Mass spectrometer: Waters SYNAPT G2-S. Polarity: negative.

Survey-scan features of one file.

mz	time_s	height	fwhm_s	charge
711.402	382	1.1e3	6	-
561.300	382	8.8e2	6	-
360.148	383	6.6e3	4	-
383.043	383	1.5e3	8	-
514.782	384	6.2e3	8	-
1197.609	384	2.7e3	7	1
614.207	384	2.5e3	8	-
1129.641	384	2.0e3	5	1
1075.579	384	1.2e3	6	-
1045.569	384	1.1e3	7	-
1113.524	384	8.6e2	8	-
1067.533	385	3.2e3	8	1
1047.524	385	2.7e3	6	1
571.305	385	2.7e3	6	-
828.518	385	2.3e3	7	-
1120.543	385	1.9e3	10	-
1025.543	385	1.6e3	6	1
1031.505	385	1.1e3	5	-
409.187	385	1.1e3	11	-
867.490	386	2.6e3	6	1
473.144	386	1.7e3	8	-
356.153	386	1.5e3	5	-
265.075	386	1.0e3	5	-
514.712	387	5.2e3	7	-
542.279	387	4.1e3	6	1
397.060	387	1.5e3	6	-
515.887	388	5.3e3	7	-
514.201	388	1.2e3	9	-
1119.539	389	3.4e3	10	-
1027.554	389	2.7e3	10	1
603.333	389	1.5e3	7	-
1037.537	389	1.3e3	5	-
1121.544	389	1.0e3	9	-
602.297	389	9.0e2	30	-
627.345	389	8.7e2	6	-
650.257	390	4.2e3	4	1
526.247	390	3.3e3	4	-
628.366	390	2.2e3	4	-
360.148	390	2.1e3	4	-
572.242	390	2.0e3	14	-
718.244	390	1.9e3	7	-
782.436	390	1.7e3	5	-
207.070	390	1.4e3	4	-
419.227	390	1.1e3	5	-
598.239	390	1.1e3	10	-
716.355	390	9.0e2	7	-
910.485	391	7.3e3	4	1
676.334	391	2.4e3	8	-
541.334	391	1.8e3	5	-
548.297	391	1.5e3	10	-
584.340	391	1.4e3	8	-
461.242	391	1.3e3	6	-
732.365	391	1.2e3	5	-
1002.495	391	1.1e3	4	-
549.297	391	9.8e2	4	-
864.387	392	2.3e3	5	-
614.387	392	2.1e3	6	1
932.464	392	1.8e3	4	-
343.212	392	1.8e3	16	-
454.266	392	1.7e3	14	-
819.394	392	1.5e3	5	-
701.366	392	1.4e3	7	-
790.393	392	1.4e3	5	1
789.383	392	1.2e3	5	-
431.228	392	1.1e3	10	-
751.342	392	1.0e3	4	-
503.233	392	9.9e2	6	-
818.404	392	9.1e2	8	-
893.433	394	6.4e3	5	1
513.304	394	3.6e3	7	-
648.242	394	3.5e3	7	1
997.517	394	2.4e3	4	1
599.340	394	2.4e3	6	1
636.279	394	1.9e3	5	-
716.228	394	1.8e3	8	-
470.297	394	1.7e3	20	-
570.225	394	1.5e3	7	-
1038.578	394	1.5e3	6	-
1117.523	394	1.3e3	5	1
642.380	394	1.1e3	7	-
513.366	394	1.1e3	4	-
641.360	394	1.1e3	9	-
513.212	394	9.5e2	4	-
494.257	395	7.1e3	5	1
744.402	395	5.7e3	7	1
630.330	395	4.0e3	5	1
635.341	395	3.4e3	4	-
548.271	395	1.6e3	5	-
555.315	395	1.3e3	6	-
575.286	395	1.3e3	13	-
692.359	395	1.3e3	7	-
799.418	395	1.2e3	5	-
393.192	395	1.1e3	11	-
1098.563	395	1.1e3	7	-
417.216	395	1.1e3	7	-
557.276	395	1.0e3	14	-
836.412	395	9.7e2	6	-
405.250	395	9.7e2	6	-
642.342	395	9.5e2	9	-
954.498	396	3.9e3	6	1
